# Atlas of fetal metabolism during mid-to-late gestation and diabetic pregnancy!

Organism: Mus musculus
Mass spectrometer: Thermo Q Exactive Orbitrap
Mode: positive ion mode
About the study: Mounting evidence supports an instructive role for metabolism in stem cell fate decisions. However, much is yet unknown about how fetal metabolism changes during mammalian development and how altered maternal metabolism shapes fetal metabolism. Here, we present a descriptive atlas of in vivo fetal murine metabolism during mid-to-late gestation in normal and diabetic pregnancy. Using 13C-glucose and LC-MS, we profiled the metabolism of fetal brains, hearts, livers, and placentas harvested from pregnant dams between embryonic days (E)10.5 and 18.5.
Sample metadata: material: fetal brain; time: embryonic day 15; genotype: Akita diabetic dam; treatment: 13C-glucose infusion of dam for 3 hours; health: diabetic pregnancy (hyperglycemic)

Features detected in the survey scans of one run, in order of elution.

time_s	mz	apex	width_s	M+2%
269	416.203	2.4e4	22	-
269	174.127	1.7e4	92	-
269	137.088	1.5e4	22	-
273	76.076	1.9e5	32	-
273	133.099	1.5e5	41	-
273	132.087	1.0e5	22	-
273	145.049	9.5e4	35	-
273	132.143	7.8e4	41	-
273	377.116	7.5e4	25	-
273	241.111	5.1e4	35	-
273	413.139	4.5e4	32	-
273	311.038	3.7e4	25	-
273	90.091	2.8e4	107	-
273	210.078	2.5e4	28	-
273	135.066	2.4e4	143	-
273	203.887	2.4e4	31	-
273	373.162	2.3e4	16	-
273	201.240	1.8e4	28	-
276	205.120	2.0e5	25	-
276	204.109	1.7e5	31	-
276	204.083	1.5e5	16	-
276	200.175	1.4e5	19	-
276	132.108	1.2e5	35	-
276	132.081	1.0e5	13	-
276	514.310	7.5e4	32	-
276	190.082	6.7e4	19	-
276	257.052	6.5e4	32	-
276	322.159	5.3e4	32	-
276	197.077	5.0e4	22	-
276	204.355	5.0e4	31	-
276	121.086	3.6e4	22	-
276	100.111	3.6e4	25	-
276	452.165	3.3e4	28	-
276	152.070	3.0e4	22	-
276	256.095	2.5e4	22	-
276	285.110	2.5e4	19	-
276	174.054	2.1e4	22	-
276	371.216	1.9e4	16	-
279	187.107	1.2e5	35	-
279	102.066	9.7e4	25	-
279	112.087	7.4e4	201	-
279	342.310	7.0e4	28	-
279	132.123	5.4e4	41	-
279	203.891	4.5e4	25	-
279	117.139	3.6e4	25	-
279	370.113	3.5e4	38	-
279	102.091	3.5e4	85	-
279	244.088	3.0e4	19	-
279	444.268	2.7e4	35	-
279	444.235	2.2e4	19	-
279	359.216	1.7e4	22	-
282	132.105	1.7e5	41	-
282	204.135	1.6e5	35	-
282	85.028	1.5e5	19	-
282	312.109	1.0e5	38	-
282	204.138	8.6e4	35	-
282	204.146	8.1e4	22	-
282	204.043	6.1e4	22	-
282	102.090	4.4e4	28	-
282	347.105	3.4e4	16	-
282	300.119	3.3e4	32	-
282	327.165	2.3e4	22	-
285	320.180	1.5e5	25	-
285	186.112	1.2e5	32	-
285	204.200	9.5e4	19	-
285	202.118	9.0e4	31	-
285	132.113	7.6e4	19	-
285	217.117	6.7e4	41	-
285	193.154	4.9e4	13	-
285	371.235	4.6e4	38	-
285	392.146	4.1e4	35	-
285	171.137	2.9e4	47	-
285	794.543	2.0e4	28	-
285	169.133	1.9e4	130	-
288	211.068	2.0e5	28	-
288	118.096	1.1e5	25	-
288	204.103	1.1e5	38	-
288	368.147	5.5e4	16	-
288	334.091	5.3e4	31	-
288	197.058	4.6e4	22	-
288	150.105	3.3e4	31	-
288	227.042	3.0e4	16	-
288	217.179	1.8e4	60	-
292	280.138	2.1e5	34	-
292	150.051	1.7e5	28	-
292	151.057	1.6e5	22	-
292	118.103	1.6e5	25	-
292	118.079	1.6e5	31	-
292	150.053	1.4e5	32	-
292	150.008	9.9e4	22	-
292	338.136	9.3e4	16	-
292	204.141	8.3e4	41	-
292	118.188	8.3e4	19	-
292	150.050	7.1e4	25	-
292	151.055	7.0e4	31	-
292	321.200	6.3e4	22	-
292	388.188	5.6e4	22	-
292	150.033	5.6e4	22	-
292	172.060	5.2e4	32	-
292	194.021	5.2e4	22	-
292	172.039	3.2e4	16	-
292	366.210	2.9e4	35	-
292	416.025	2.8e4	28	-
292	262.127	2.4e4	22	-
292	339.619	2.2e4	31	-
292	332.183	2.2e4	60	-
292	131.053	2.1e4	31	-
295	307.042	1.1e5	28	-
295	204.143	1.0e5	32	-
295	445.163	8.8e4	75	-
295	176.139	8.0e4	28	-
295	418.137	7.4e4	19	-
295	400.180	6.5e4	25	-
295	209.068	6.1e4	92	-
295	102.055	5.2e4	31	-
295	204.201	4.4e4	28	-
295	192.023	3.9e4	22	-
295	124.096	2.9e4	104	-
295	502.155	2.5e4	19	-
295	159.076	2.4e4	79	-
295	74.023	2.2e4	35	-
295	89.107	1.9e4	35	-
295	168.122	1.8e4	32	-
298	235.164	2.1e5	22	-
298	118.076	1.8e5	25	-
298	150.037	1.5e5	25	-
298	118.050	1.3e5	38	-
298	341.134	1.2e5	19	-
298	118.098	1.1e5	28	-
298	150.107	8.6e4	22	-
298	288.190	3.5e4	28	-
298	354.146	2.9e4	19	-
298	141.113	2.6e4	101	-
298	155.044	2.5e4	38	-
298	286.158	2.5e4	28	-
298	81.045	1.7e4	50	-
301	119.016	1.3e5	22	-
301	150.076	1.3e5	25	-
301	220.117	1.1e5	12	-
301	136.042	1.0e5	25	-
301	170.059	8.0e4	25	-
301	423.181	7.6e4	213	-
301	302.119	7.0e4	25	-
301	117.985	6.9e4	22	-
301	205.105	5.9e4	19	-
301	431.166	4.9e4	16	-
301	150.010	3.9e4	19	-
301	336.175	3.7e4	22	-
301	129.066	3.1e4	60	-
301	393.175	3.1e4	16	-
301	201.086	2.8e4	38	-
301	150.082	2.5e4	25	-
301	251.158	2.3e4	22	-
301	216.066	2.2e4	25	-
301	252.047	1.6e4	25	-
304	473.176	2.1e5	25	-
304	144.080	1.5e5	25	-
304	118.121	1.5e5	31	-
304	159.091	9.7e4	28	-
304	118.065	9.3e4	22	-
304	227.063	8.7e4	28	-
304	249.060	6.5e4	22	-
304	176.127	6.1e4	35	-
304	372.149	4.8e4	28	-
304	195.087	4.6e4	228	-
304	106.050	4.6e4	22	-
304	443.226	4.2e4	19	-
304	367.148	3.4e4	28	-
304	406.180	3.3e4	47	-
304	180.159	2.0e4	41	-
304	236.112	1.8e4	25	-
307	205.081	2.0e5	31	-
307	118.053	1.2e5	28	-
307	375.201	6.6e4	25	-
307	111.055	6.1e4	243	-
307	184.071	5.9e4	28	-
307	350.101	5.9e4	16	-
307	182.047	5.7e4	19	-
307	206.094	5.7e4	38	-
307	308.159	5.0e4	22	-
307	205.174	3.8e4	19	-
307	456.101	3.3e4	19	-
307	409.171	3.1e4	13	-
307	130.064	3.0e4	28	-
307	275.158	2.9e4	19	-
307	143.072	2.7e4	22	-
307	310.174	2.3e4	66	-
307	235.091	2.0e4	13	-
307	168.065	1.9e4	41	-
307	252.108	1.9e4	13	-
310	139.049	1.1e5	28	-
310	146.080	9.6e4	28	-
310	205.086	6.6e4	31	-
310	205.063	6.5e4	25	-
310	138.072	4.1e4	19	-
310	191.054	2.9e4	22	-
310	227.113	2.9e4	31	-
310	420.195	2.5e4	63	-
310	188.041	2.4e4	22	-
310	150.112	1.6e4	41	-
313	405.140	1.7e5	19	-
313	261.143	1.5e5	31	-
313	332.145	8.4e4	22	-
313	147.076	6.5e4	38	-
313	245.015	5.2e4	19	-
313	118.105	4.8e4	44	-
313	423.077	4.4e4	16	-
313	199.063	4.3e4	25	-
313	310.148	2.4e4	16	-
313	239.007	2.2e4	16	-
313	274.174	2.1e4	41	-
313	426.185	2.1e4	16	-
313	174.127	1.3e4	25	-
313	141.090	1.1e4	16	-
317	245.159	1.8e5	28	-
317	434.120	1.2e5	25	-
317	164.091	8.8e4	72	-
317	448.180	7.4e4	22	-
317	218.078	7.3e4	22	-
317	295.127	6.0e4	22	-
317	304.114	5.0e4	19	-
317	512.172	3.7e4	13	-
317	214.125	3.6e4	69	-
317	215.138	3.2e4	60	-
317	325.159	2.9e4	13	-
317	301.010	2.7e4	19	-
317	140.059	2.6e4	16	-
317	142.086	2.6e4	44	-
317	244.116	2.3e4	41	-
317	135.066	2.3e4	44	-
317	192.086	2.3e4	35	-
317	143.081	2.2e4	57	-
317	197.058	2.1e4	19	-
317	452.319	2.1e4	57	-
317	401.246	2.1e4	41	-
317	338.340	2.0e4	44	-
317	176.037	1.8e4	16	-
317	158.096	1.2e4	31	-
320	444.135	6.6e4	16	-
320	192.049	5.2e4	35	-
320	216.029	3.7e4	22	-
320	191.110	3.1e4	44	-
320	246.132	2.8e4	57	-
320	278.133	2.6e4	13	-
320	174.997	2.5e4	22	-
320	224.184	2.4e4	63	-
320	234.096	2.2e4	28	-
320	100.112	2.2e4	57	-
320	227.211	1.6e4	35	-
320	218.101	1.4e4	22	-
323	212.061	1.5e5	47	-
323	212.086	1.4e5	28	-
323	212.111	1.4e5	22	-
323	224.112	1.3e5	57	-
323	216.097	1.2e5	25	-
323	278.122	1.1e5	22	-
323	158.044	9.0e4	22	-
323	359.183	7.2e4	19	-
323	197.052	6.0e4	25	-
323	245.089	4.9e4	22	-
323	217.154	4.5e4	22	-
323	212.138	4.4e4	35	-
323	391.180	4.2e4	16	-
323	238.073	3.8e4	22	-
323	266.122	3.1e4	60	-
323	348.065	3.0e4	16	-
323	188.091	2.7e4	44	-
323	146.026	2.7e4	38	-
323	347.154	2.5e4	16	-
323	206.066	2.5e4	44	-
323	238.127	2.4e4	25	-
323	159.064	2.4e4	16	-
323	428.153	2.3e4	22	-
323	380.189	2.3e4	57	-
323	186.075	2.2e4	41	-
323	260.069	1.8e4	19	-
323	104.059	1.8e4	31	-
323	460.150	1.7e4	12	-
323	734.561	1.6e4	35	-
323	156.101	1.5e4	38	-
323	211.848	1.4e4	28	-
326	318.129	1.9e5	16	-
326	212.083	1.4e5	44	-
326	244.079	8.5e4	28	-
326	130.100	8.2e4	13	-
326	212.073	7.9e4	19	-
326	292.149	7.8e4	16	-
326	339.174	5.0e4	22	-
326	193.117	3.7e4	19	-
326	127.050	3.5e4	22	-
326	212.135	3.2e4	44	-
326	212.077	2.7e4	31	-
326	152.037	2.4e4	19	-
326	177.086	2.3e4	22	-
326	193.133	2.1e4	57	-
326	186.123	1.9e4	53	-
326	233.041	1.9e4	16	-
326	113.047	1.9e4	19	-
326	301.149	1.6e4	22	-
326	230.113	1.6e4	16	-
326	198.123	1.6e4	35	-
329	84.081	2.2e5	9	-
329	356.216	1.4e5	25	-
329	212.104	1.3e5	123	-
329	166.107	1.1e5	25	-
329	118.095	9.7e4	19	-
329	282.047	8.2e4	28	-
329	477.160	7.3e4	38	-
329	330.129	6.9e4	22	-
329	212.116	6.8e4	19	-
329	312.164	6.3e4	19	-
329	334.174	6.0e4	16	-
329	192.159	5.6e4	28	-
329	159.112	5.5e4	161	-
329	188.127	5.4e4	38	-
329	218.113	4.0e4	47	-
329	164.073	3.7e4	19	-
329	196.096	3.6e4	25	-
329	500.294	3.5e4	22	-
329	195.122	2.8e4	47	-
329	172.036	2.7e4	19	-
329	435.206	2.3e4	25	-
329	357.200	2.1e4	16	-
329	196.063	2.0e4	16	-
329	222.108	2.0e4	16	-
329	104.082	1.7e4	50	-
329	233.148	1.6e4	16	-
329	447.344	1.4e4	19	-
332	212.130	1.3e5	25	-
332	378.131	7.5e4	25	-
332	304.148	7.2e4	22	-
332	130.076	6.7e4	13	-
332	155.010	5.9e4	22	-
332	130.096	5.5e4	25	-
332	130.094	4.5e4	16	-
332	272.088	3.0e4	13	-
332	509.157	2.9e4	19	-
332	244.135	2.4e4	25	-
332	176.991	2.0e4	19	-
332	442.252	2.0e4	13	-
332	247.128	1.8e4	25	-
332	195.073	1.8e4	16	-
332	353.190	1.4e4	13	-
335	130.082	2.1e5	19	-
335	300.190	1.4e5	19	-
335	368.216	1.2e5	22	-
335	351.174	6.4e4	19	-
335	413.175	6.3e4	16	-
335	73.084	5.8e4	22	-
335	395.140	5.1e4	19	-
335	245.076	4.1e4	25	-
335	162.049	3.0e4	16	-
335	200.120	2.9e4	19	-
335	283.031	2.7e4	22	-
335	284.088	2.5e4	13	-
335	386.211	2.4e4	13	-
335	215.163	1.4e4	19	-
335	202.106	1.3e4	25	-
339	281.134	2.1e5	16	-
339	194.101	1.4e5	35	-
339	410.224	1.2e5	16	-
339	259.164	1.0e5	19	-
339	174.049	6.2e4	22	-
339	216.122	5.9e4	25	-
339	244.110	5.6e4	25	-
339	478.144	5.5e4	22	-
339	364.169	4.3e4	13	-
339	269.134	3.8e4	13	-
339	352.169	3.5e4	13	-
339	171.089	3.4e4	19	-
339	170.116	3.4e4	28	-
339	212.052	2.8e4	47	-
339	323.161	2.8e4	19	-
339	319.112	2.3e4	19	-
342	212.126	1.4e5	51	-
342	281.146	4.0e4	19	-
342	235.091	3.3e4	19	-
342	145.096	2.5e4	22	-
342	185.164	2.4e4	16	-
342	208.062	2.3e4	13	-
342	512.294	2.0e4	13	-
345	152.067	2.0e5	25	-
345	359.154	1.6e5	16	-
345	166.071	1.2e5	29	-
345	257.073	6.8e4	29	-
345	244.128	5.2e4	38	-
345	190.011	4.3e4	25	-
345	786.158	3.9e4	19	-
345	273.047	2.2e4	19	-
348	267.118	1.3e5	22	-
348	381.178	6.9e4	29	-
348	396.208	6.3e4	13	-
348	267.130	5.1e4	22	-
348	90.055	4.1e4	22	-
348	350.153	3.5e4	32	-
348	256.047	3.1e4	13	-
351	174.038	1.1e5	29	-
351	382.180	7.2e4	13	-
351	337.158	6.1e4	32	-
351	224.057	5.3e4	29	-
